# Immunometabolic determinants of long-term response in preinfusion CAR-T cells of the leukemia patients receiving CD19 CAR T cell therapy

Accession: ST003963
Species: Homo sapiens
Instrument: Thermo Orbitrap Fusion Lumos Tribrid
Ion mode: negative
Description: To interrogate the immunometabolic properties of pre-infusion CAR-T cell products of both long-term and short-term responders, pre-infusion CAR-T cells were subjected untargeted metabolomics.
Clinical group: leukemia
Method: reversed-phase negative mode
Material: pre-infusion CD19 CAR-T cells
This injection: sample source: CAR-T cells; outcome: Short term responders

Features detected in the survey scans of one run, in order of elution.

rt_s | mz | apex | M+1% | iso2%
463 | 344.9986 | 2.2e5 | - | -
463 | 347.0143 | 2.1e5 | - | -
463 | 299.0131 | 2.1e5 | - | -
463 | 401.0426 | 1.9e5 | - | -
463 | 313.0105 | 1.9e5 | - | -
463 | 293.0039 | 1.6e5 | - | -
463 | 244.9847 | 1.4e5 | - | -
463 | 341.0237 | 1.1e5 | - | -
463 | 303.0261 | 8.7e4 | - | -
463 | 245.0213 | 7.5e4 | - | -
463 | 309.1021 | 7.3e4 | - | -
463 | 134.8949 | 6.4e4 | - | -
463 | 356.9804 | 6.2e4 | - | -
463 | 561.0206 | 6.1e4 | - | -
463 | 537.0398 | 6.1e4 | - | -
463 | 173.0035 | 5.9e4 | - | -
463 | 491.0546 | 5.7e4 | - | -
463 | 525.0398 | 5.0e4 | - | -
464 | 397.0308 | 2.0e5 | - | -
464 | 687.5456 | 7.1e4 | - | -
464 | 547.0432 | 5.3e4 | - | -
464 | 537.0014 | 5.1e4 | - | -
464 | 337.0104 | 3.2e5 | - | -
464 | 202.4742 | 2.9e5 | 50 | -
464 | 327.0078 | 1.9e5 | - | -
464 | 385.0306 | 1.5e5 | - | -
464 | 828.5719 | 5.7e4 | - | -
464 | 365.0419 | 5.6e4 | - | -
465 | 328.9866 | 1.5e5 | - | -
465 | 293.0226 | 9.1e4 | - | -
465 | 313.0288 | 6.3e4 | - | -
465 | 248.0803 | 6.2e4 | - | -
465 | 338.9891 | 3.5e5 | - | -
465 | 374.9902 | 3.2e5 | - | -
465 | 202.1025 | 3.0e5 | - | -
465 | 269.0028 | 2.2e5 | - | -
465 | 367.0205 | 1.9e5 | - | -
465 | 201.3522 | 1.4e5 | - | -
465 | 306.9829 | 1.3e5 | - | -
465 | 411.0469 | 8.5e4 | - | -
465 | 543.0305 | 5.8e4 | - | -
466 | 257.1762 | 3.6e5 | - | -
466 | 187.1344 | 1.3e5 | - | -
466 | 201.0716 | 1.2e5 | - | -
466 | 236.1057 | 3.3e5 | - | -
466 | 221.1549 | 2.4e5 | - | -
466 | 220.1474 | 1.0e5 | - | -
466 | 241.1447 | 9.1e4 | - | -
468 | 298.9765 | 1.4e5 | - | -
468 | 283.0193 | 8.7e4 | - | -
469 | 207.1383 | 9.4e4 | - | -
469 | 313.2392 | 4.9e4 | - | -
470 | 247.0004 | 4.0e5 | - | -
470 | 317.0040 | 3.0e5 | - | -
470 | 354.9838 | 1.6e5 | - | -
470 | 285.1266 | 1.4e5 | - | -
470 | 128.0356 | 1.4e5 | - | -
470 | 808.2861 | 1.1e5 | - | -
470 | 325.0290 | 7.8e4 | - | -
470 | 421.0497 | 4.9e4 | - | -
471 | 420.2514 | 2.5e5 | - | -
472 | 325.0101 | 3.1e5 | - | -
472 | 365.0050 | 2.6e5 | - | -
472 | 357.0168 | 2.5e5 | - | -
472 | 298.9941 | 2.2e5 | - | -
472 | 202.0373 | 1.9e5 | - | -
472 | 311.0135 | 1.9e5 | - | -
472 | 429.0372 | 1.8e5 | - | -
472 | 334.9776 | 1.3e5 | - | -
472 | 381.0362 | 1.3e5 | - | -
472 | 202.1185 | 1.1e5 | - | -
472 | 415.0584 | 9.7e4 | - | -
472 | 374.0144 | 7.3e4 | - | -
472 | 591.0491 | 6.6e4 | - | -
472 | 118.9244 | 5.8e4 | - | -
472 | 315.2547 | 5.8e4 | - | -
472 | 423.0467 | 5.6e4 | - | -
472 | 365.0416 | 5.2e4 | - | -
472 | 455.0534 | 5.2e4 | - | -
472 | 198.9841 | 5.0e4 | - | -
472 | 290.9882 | 1.5e5 | - | -
472 | 373.0301 | 7.6e4 | - | -
473 | 583.0238 | 4.9e4 | - | -
473 | 309.1714 | 2.2e5 | - | -
473 | 270.9818 | 1.3e5 | - | -
474 | 308.9802 | 7.5e4 | - | -
474 | 201.9074 | 6.9e4 | - | -
474 | 357.0358 | 5.1e4 | - | -
474 | 232.9848 | 1.7e5 | - | -
476 | 256.0216 | 3.4e5 | - | -
476 | 344.9800 | 7.0e4 | - | -
476 | 215.1293 | 6.6e4 | - | -
476 | 295.0189 | 9.3e4 | - | -
476 | 258.0526 | 8.7e4 | - | -
477 | 302.9881 | 2.7e5 | - | -
477 | 202.0486 | 2.1e5 | - | -
477 | 559.0235 | 5.3e4 | - | -
477 | 565.0335 | 6.1e4 | - | -
478 | 322.9946 | 3.9e5 | - | -
478 | 146.9389 | 3.1e5 | - | -
